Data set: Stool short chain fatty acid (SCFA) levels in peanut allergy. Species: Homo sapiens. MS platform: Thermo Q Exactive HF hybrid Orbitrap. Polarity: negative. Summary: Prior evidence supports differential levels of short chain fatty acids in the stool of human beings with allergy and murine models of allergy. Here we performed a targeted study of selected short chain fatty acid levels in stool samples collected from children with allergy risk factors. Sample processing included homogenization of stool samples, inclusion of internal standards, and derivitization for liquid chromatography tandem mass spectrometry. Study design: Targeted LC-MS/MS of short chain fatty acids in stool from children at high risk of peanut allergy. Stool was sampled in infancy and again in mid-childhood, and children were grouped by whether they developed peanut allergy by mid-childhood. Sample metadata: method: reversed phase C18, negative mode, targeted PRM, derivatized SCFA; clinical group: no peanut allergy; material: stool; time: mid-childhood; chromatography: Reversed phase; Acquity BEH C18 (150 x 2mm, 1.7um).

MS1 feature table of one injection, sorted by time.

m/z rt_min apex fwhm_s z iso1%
174.998 8.75 6.7e3 5 - -
295.022 8.75 6.6e3 4 - -
298.888 8.75 6.3e3 27 - -
327.860 8.75 6.0e3 3 - -
289.937 8.75 5.9e3 2 - -
255.007 8.75 5.7e3 10 - -
168.980 8.75 5.9e3 3 - -
207.878 8.75 5.8e3 1 - -
159.938 8.76 6.1e3 21 - -
166.926 8.76 1.1e4 22 - -
253.031 8.76 6.5e3 12 - -
342.825 8.76 6.3e3 11 - -
260.997 8.76 6.1e3 4 - -
194.057 8.76 5.9e3 4 - -
221.843 8.76 5.8e3 3 - -
267.848 8.77 2.1e4 60 - -
306.983 8.77 1.2e4 8 - -
207.984 8.77 5.7e3 1 - -
235.991 8.77 1.5e4 3 - -
222.911 8.77 8.1e3 20 - -
356.112 8.78 1.1e4 2 - -
216.937 8.78 1.0e4 58 - -
195.003 8.78 5.8e3 7 - -
351.193 8.79 1.9e4 3 - -
212.911 8.79 7.6e3 25 - -
174.997 8.79 7.2e3 3 - -
405.018 8.79 6.3e3 13 - -
170.987 8.79 1.2e4 4 - -
305.188 8.79 7.7e3 3 - -
233.967 8.80 7.5e3 2 - -
183.006 8.80 6.0e3 6 - -
365.772 8.80 2.4e4 3 - -
463.123 8.80 8.2e3 5 - -
190.993 8.80 1.5e4 11 - -
286.913 8.80 6.5e3 11 - -
394.888 8.80 6.3e3 1 - -
235.991 8.81 1.5e4 3 - -
267.027 8.81 7.3e3 11 - -
325.902 8.81 6.9e3 21 - -
367.769 8.81 7.8e3 2 - -
481.014 8.81 7.1e3 19 - -
415.022 8.81 6.0e3 9 - -
242.875 8.81 6.0e3 8 - -
455.097 8.82 2.4e4 3 - -
181.974 8.82 2.0e4 9 - -
170.987 8.82 1.1e4 2 - -
262.993 8.82 2.4e4 18 - -
152.978 8.82 5.9e3 5 - -
243.006 8.83 1.5e4 43 - -
263.015 8.83 7.6e3 10 - -
253.109 8.83 7.0e3 14 - -
230.900 8.83 6.0e3 5 - -
297.017 8.83 5.9e3 7 - -
195.002 8.83 5.7e3 3 - -
174.997 8.83 6.9e3 6 - -
329.044 8.83 6.2e3 5 - -
226.900 8.83 5.8e3 1 - -
321.038 8.83 5.7e3 9 - -
196.885 8.83 7.0e3 19 - -
310.997 8.83 6.0e3 3 - -
164.035 8.83 5.7e3 2 - -
472.160 8.84 2.8e4 3 1 27
369.948 8.84 6.9e3 1 - -
359.919 8.84 6.4e3 2 - -
251.823 8.84 6.0e3 6 - -
272.899 8.84 8.1e3 25 - -
251.052 8.84 6.5e3 5 - -
170.987 8.85 1.4e4 2 - -
161.893 8.85 7.4e3 16 - -
188.933 8.85 6.4e3 14 - -
340.204 8.85 6.0e3 3 - -
355.004 8.85 5.7e3 9 - -
164.928 8.86 1.1e4 4 - -
312.973 8.86 9.6e3 9 - -
379.004 8.86 6.0e3 6 - -
323.910 8.86 5.8e3 4 - -
403.879 8.86 6.4e3 4 - -
237.016 8.86 6.0e3 7 - -
214.995 8.87 6.4e3 6 - -
154.898 8.87 6.2e3 16 - -
356.024 8.87 6.1e3 10 - -
185.006 8.87 5.9e3 6 - -
271.042 8.87 7.1e3 4 - -
415.217 8.87 6.1e3 3 - -
229.994 8.87 7.3e3 9 - -
225.916 8.87 6.6e3 12 - -
233.911 8.87 6.4e3 2 - -
327.860 8.87 6.0e3 6 - -
174.998 8.88 7.7e3 4 - -
222.899 8.88 6.8e3 2 - -
352.989 8.88 6.1e3 7 - -
217.164 8.88 1.9e4 3 - -
159.102 8.88 1.1e4 16 - -
259.856 8.88 6.6e3 7 - -
161.913 8.88 5.8e3 7 - -
248.005 8.89 7.6e3 22 - -
379.041 8.89 5.9e3 4 - -
277.012 8.89 9.6e3 26 - -
182.977 8.89 6.8e3 12 - -
285.126 8.90 6.7e3 2 - -
170.987 8.90 1.4e4 3 - -
311.017 8.90 6.6e3 13 - -
269.026 8.90 6.0e3 7 - -
300.993 8.91 1.2e4 4 - -
186.888 8.91 5.6e3 4 - -
294.011 8.92 1.1e4 27 - -
209.919 8.92 7.0e3 28 - -
347.014 8.92 5.7e3 3 - -
437.099 8.92 2.3e4 3 - -
235.991 8.92 1.4e4 2 - -
267.027 8.92 5.7e3 1 - -
324.173 8.93 1.4e4 3 - -
464.118 8.93 9.3e3 3 - -
439.096 8.93 7.0e3 2 - -
175.968 8.93 6.5e3 29 - -
157.050 8.93 5.9e3 16 - -
221.903 8.94 9.1e3 59 - -
174.997 8.94 7.4e3 3 - -
307.876 8.94 6.9e3 25 - -
245.005 8.94 6.1e3 17 - -
361.014 8.94 7.1e3 18 - -
257.002 8.94 6.3e3 10 - -
294.999 8.94 5.6e3 2 - -
207.051 8.94 6.6e3 5 - -
261.017 8.96 1.5e4 22 - -
237.111 8.96 1.3e4 4 - -
363.006 8.96 1.2e4 3 - -
433.013 8.96 7.1e3 4 - -
447.128 8.96 6.0e3 2 - -
302.092 8.96 2.3e4 3 - -
213.015 8.96 2.2e4 68 - -
334.103 8.96 2.0e4 3 - -
329.111 8.96 1.9e4 3 - -
365.004 8.96 1.1e4 4 - -
227.967 8.96 7.5e3 15 - -
267.113 8.96 6.6e3 2 - -
345.229 8.96 6.1e3 1 - -
342.826 8.96 5.7e3 2 - -
204.989 8.97 5.9e3 3 - -
344.145 8.97 1.7e4 3 - -
352.989 8.97 7.9e3 15 - -
411.011 8.97 7.6e3 5 - -
304.089 8.97 7.4e3 2 - -
164.928 8.98 1.1e4 6 - -
207.878 8.98 5.9e3 3 - -
341.126 8.98 2.6e4 3 - -
286.977 8.98 6.3e3 7 - -
235.004 8.99 7.2e3 11 - -
343.907 8.99 6.5e3 15 - -
345.019 8.99 6.2e3 11 - -
387.011 8.99 6.0e3 2 - -
195.003 8.99 5.7e3 8 - -
170.987 8.99 1.3e4 4 - -
257.186 8.99 7.6e3 2 - -
343.023 8.99 7.3e3 2 - -
152.978 8.99 6.8e3 3 - -
310.997 8.99 6.0e3 3 - -
174.997 9.00 7.6e3 3 - -
436.878 9.00 6.9e3 6 - -
175.968 9.00 5.9e3 4 - -
222.899 9.00 6.4e3 2 - -
318.876 9.00 6.1e3 4 - -
268.077 9.01 2.7e4 3 - -
184.895 9.01 7.0e3 16 - -
242.875 9.01 6.2e3 3 - -
196.885 9.01 5.9e3 2 - -
317.043 9.01 5.9e3 3 - -
251.823 9.01 5.7e3 2 - -
166.014 9.01 2.7e4 1 - -
173.829 9.01 2.6e4 58 - -
190.993 9.01 2.0e4 19 - -
173.081 9.01 8.4e3 11 - -
192.890 9.01 7.8e3 23 - -
253.031 9.01 7.3e3 6 - -
311.017 9.01 7.1e3 3 - -
355.004 9.01 6.8e3 10 - -
161.913 9.02 8.7e3 6 - -
439.889 9.02 1.4e4 61 - -
333.939 9.02 8.1e3 58 - -
229.901 9.02 6.7e3 4 - -
249.964 9.02 6.7e3 26 - -
472.221 9.02 6.0e3 2 - -
170.987 9.02 1.3e4 1 - -
201.113 9.02 7.6e3 21 - -
155.931 9.02 6.6e3 3 - -
186.888 9.02 6.0e3 5 - -
292.011 9.02 5.9e3 5 - -
367.041 9.03 6.6e3 5 - -
433.872 9.03 6.4e3 2 - -
259.856 9.03 5.7e3 8 - -
207.005 9.03 7.2e3 22 - -
411.011 9.03 6.0e3 1 - -
335.014 9.04 1.4e4 54 - -
249.019 9.04 6.7e3 3 - -
174.997 9.04 6.4e3 4 - -
267.007 9.04 7.9e3 35 - -
423.009 9.04 7.4e3 35 - -
314.875 9.04 6.2e3 5 - -
201.932 9.04 5.9e3 8 - -
403.879 9.04 5.7e3 2 - -
337.188 9.05 1.3e4 4 - -
194.906 9.05 1.0e4 58 - -
325.902 9.05 8.0e3 6 - -
174.997 9.05 7.8e3 6 - -
436.878 9.05 6.2e3 1 - -
367.159 9.05 5.8e3 1 - -
477.039 9.05 5.7e3 3 - -
329.007 9.06 6.0e3 8 - -
343.907 9.06 5.8e3 4 - -
164.928 9.06 1.1e4 4 - -
170.987 9.06 1.0e4 1 - -
229.994 9.07 8.0e3 7 - -
251.823 9.07 5.9e3 3 - -
401.122 9.07 1.2e4 3 - -
299.027 9.07 8.0e3 2 - -
346.998 9.07 6.4e3 7 - -
294.999 9.07 5.7e3 4 - -
185.003 9.08 5.7e3 4 - -
332.998 9.08 1.2e4 29 - -
152.996 9.08 1.1e4 50 - -
363.043 9.08 8.2e3 2 - -
347.014 9.08 7.0e3 4 - -
222.089 9.08 6.5e3 2 - -
345.033 9.09 7.1e3 2 - -
307.891 9.09 7.1e3 6 - -
208.984 9.09 1.3e4 28 - -
170.987 9.09 1.1e4 2 - -
322.978 9.09 7.5e3 21 - -
225.916 9.09 6.8e3 2 - -
184.008 9.09 6.6e3 2 - -
283.947 9.09 7.6e3 57 - -
342.052 9.09 6.4e3 2 - -
308.157 9.10 2.3e4 3 - -
291.167 9.10 1.0e4 3 - -
158.892 9.10 7.2e3 9 - -
266.990 9.10 7.0e3 26 - -
286.913 9.10 5.8e3 6 - -
340.204 9.10 6.4e3 7 - -
283.135 9.11 1.2e4 2 - -
235.864 9.11 1.1e4 2 - -
304.918 9.11 7.3e3 8 - -
318.875 9.11 6.8e3 1 - -
344.980 9.11 1.9e4 11 - -
275.907 9.12 6.9e3 5 - -
152.978 9.12 6.8e3 3 - -
243.148 9.12 6.6e3 3 - -
172.984 9.12 1.2e4 3 - -
242.875 9.12 6.7e3 5 - -
249.964 9.12 6.4e3 5 - -
332.923 9.12 5.9e3 3 - -
175.968 9.12 5.9e3 6 - -
170.987 9.13 1.1e4 6 - -
302.900 9.13 9.3e3 59 - -
237.016 9.13 1.0e4 15 - -
277.012 9.13 6.6e3 2 - -
155.931 9.13 5.7e3 3 - -
253.109 9.13 1.5e4 9 - -
272.997 9.13 6.3e3 7 - -
189.889 9.13 6.1e3 6 - -
443.097 9.14 2.1e4 3 - -
324.176 9.14 2.0e4 3 - -
415.138 9.14 9.7e3 2 - -
333.899 9.14 7.3e3 25 - -
281.026 9.14 7.0e3 5 - -
222.911 9.14 6.9e3 11 - -
365.005 9.14 6.6e3 3 - -
269.026 9.14 6.0e3 4 - -
168.030 9.14 5.8e3 2 - -
265.031 9.14 8.4e3 9 - -
381.204 9.14 7.3e3 2 - -
395.036 9.15 8.3e3 60 - -
331.003 9.16 1.2e4 53 - -
469.227 9.16 1.0e4 2 - -
256.986 9.16 8.3e3 23 - -
342.825 9.16 6.7e3 2 - -
174.997 9.16 6.7e3 4 - -
408.225 9.16 1.1e4 3 - -
285.037 9.16 9.6e3 33 - -
294.999 9.16 6.8e3 2 - -
367.041 9.16 5.8e3 2 - -
411.011 9.17 6.4e3 8 - -
207.051 9.17 6.0e3 3 - -
299.100 9.17 2.9e4 3 - -
326.188 9.17 1.5e4 21 - -
433.013 9.17 7.5e3 2 - -
186.929 9.17 6.5e3 4 - -
301.032 9.17 5.8e3 1 - -
201.906 9.18 1.5e4 60 - -
312.973 9.18 1.1e4 5 - -
318.983 9.18 7.8e3 8 - -
161.893 9.18 6.4e3 7 - -
226.901 9.18 5.7e3 9 - -
315.834 9.18 1.2e4 60 - -
472.221 9.18 1.1e4 3 - -
282.110 9.18 1.0e4 2 - -
184.895 9.18 7.3e3 7 - -
288.996 9.18 6.7e3 3 - -
230.766 9.18 2.6e4 12 - -
185.916 9.18 1.7e4 61 - -
454.211 9.18 1.6e4 3 - -
174.998 9.18 6.4e3 2 - -
339.110 9.19 2.5e4 2 - -
216.993 9.19 1.7e4 18 - -
263.012 9.19 1.4e4 6 - -
449.008 9.19 1.3e4 4 - -
321.157 9.19 1.0e4 4 - -
185.003 9.19 7.3e3 6 - -
329.007 9.19 7.3e3 5 - -
265.951 9.20 1.2e4 60 - -
292.987 9.20 1.1e4 18 - -
317.831 9.20 8.9e3 59 - -
337.014 9.20 2.6e4 7 - -
279.007 9.20 2.2e4 9 - -
250.995 9.20 2.1e4 40 - -
332.998 9.20 2.0e4 2 - -
269.006 9.20 1.9e4 8 - -
300.903 9.20 1.7e4 61 - -
357.000 9.20 1.5e4 25 - -
228.903 9.20 1.5e4 1 - -
309.154 9.21 2.9e4 5 - -
151.039 9.21 2.5e4 17 - -
405.018 9.21 2.0e4 4 - -
320.998 9.21 1.9e4 45 - -
300.992 9.21 1.9e4 11 - -
367.004 9.21 1.9e4 35 - -
181.976 9.21 1.5e4 27 - -
365.025 9.22 2.6e4 5 - -
303.008 9.22 2.4e4 7 - -
353.005 9.22 2.4e4 12 - -
457.065 9.23 2.9e4 4 - -
469.189 9.23 2.8e4 2 - -
304.987 9.23 2.7e4 8 - -
487.179 9.23 2.6e4 4 - -
321.177 9.23 2.6e4 3 - -
284.132 9.23 2.5e4 5 - -
399.010 9.23 1.6e4 29 - -
260.997 9.24 2.5e4 13 - -
283.219 9.24 2.2e4 3 - -
374.907 9.24 2.2e4 9 - -
381.020 9.24 2.1e4 17 - -
423.167 9.24 1.7e4 3 - -
389.078 9.25 2.9e4 2 - -
354.079 9.25 2.6e4 4 - -
338.989 9.25 2.3e4 10 - -
235.990 9.25 2.2e4 6 - -
345.052 9.25 2.0e4 2 - -
289.012 9.26 3.0e4 45 - -
228.903 9.26 2.2e4 2 - -
152.996 9.26 1.6e4 2 - -
223.098 9.26 2.8e4 5 - -
364.098 9.26 2.4e4 5 - -
172.941 9.27 2.0e4 13 - -
216.993 9.27 1.8e4 6 - -
271.022 9.27 1.6e4 13 - -
431.017 9.27 1.4e4 13 - -
313.032 9.27 1.6e4 2 - -
309.857 9.27 1.3e4 12 - -
160.841 9.27 1.2e4 6 - -
153.933 9.28 1.7e4 2 - -
181.976 9.28 1.7e4 10 - -
199.805 9.28 1.4e4 12 - -
189.921 9.28 1.3e4 12 - -
288.996 9.28 1.2e4 2 - -
403.022 9.28 1.1e4 12 - -
263.012 9.28 9.9e3 10 - -
453.287 9.28 2.6e4 2 - -
241.892 9.28 1.4e4 12 - -
301.919 9.28 1.3e4 11 - -
296.891 9.28 1.3e4 12 - -
180.899 9.28 1.2e4 12 - -
159.981 9.28 1.0e4 10 - -
174.998 9.28 1.0e4 1 - -
161.893 9.28 8.2e3 3 - -
154.923 9.29 1.8e4 13 - -
329.839 9.29 1.3e4 12 - -
345.039 9.29 1.3e4 12 - -
229.010 9.29 1.0e4 10 - -
174.915 9.29 8.1e3 2 - -
256.986 9.29 7.9e3 11 - -
294.954 9.29 1.5e4 12 - -
286.909 9.29 1.4e4 12 - -
193.926 9.29 8.6e3 12 - -
243.947 9.29 7.7e3 2 - -
279.007 9.29 2.3e4 13 - -
240.929 9.29 1.5e4 12 - -
237.101 9.29 1.1e4 3 - -
316.987 9.29 8.9e3 4 - -
237.016 9.29 8.5e3 10 - -
230.987 9.29 7.5e3 10 - -
158.892 9.29 6.8e3 9 - -
244.224 9.29 6.7e3 1 - -
234.762 9.30 2.7e4 6 - -
282.110 9.30 1.6e4 3 - -
152.035 9.30 1.0e4 11 - -
322.887 9.30 7.2e3 6 - -
343.907 9.30 5.9e3 2 - -
195.811 9.30 2.3e4 12 - -
160.935 9.30 2.0e4 13 - -
239.015 9.30 9.8e3 11 - -
170.833 9.31 1.7e4 10 - -
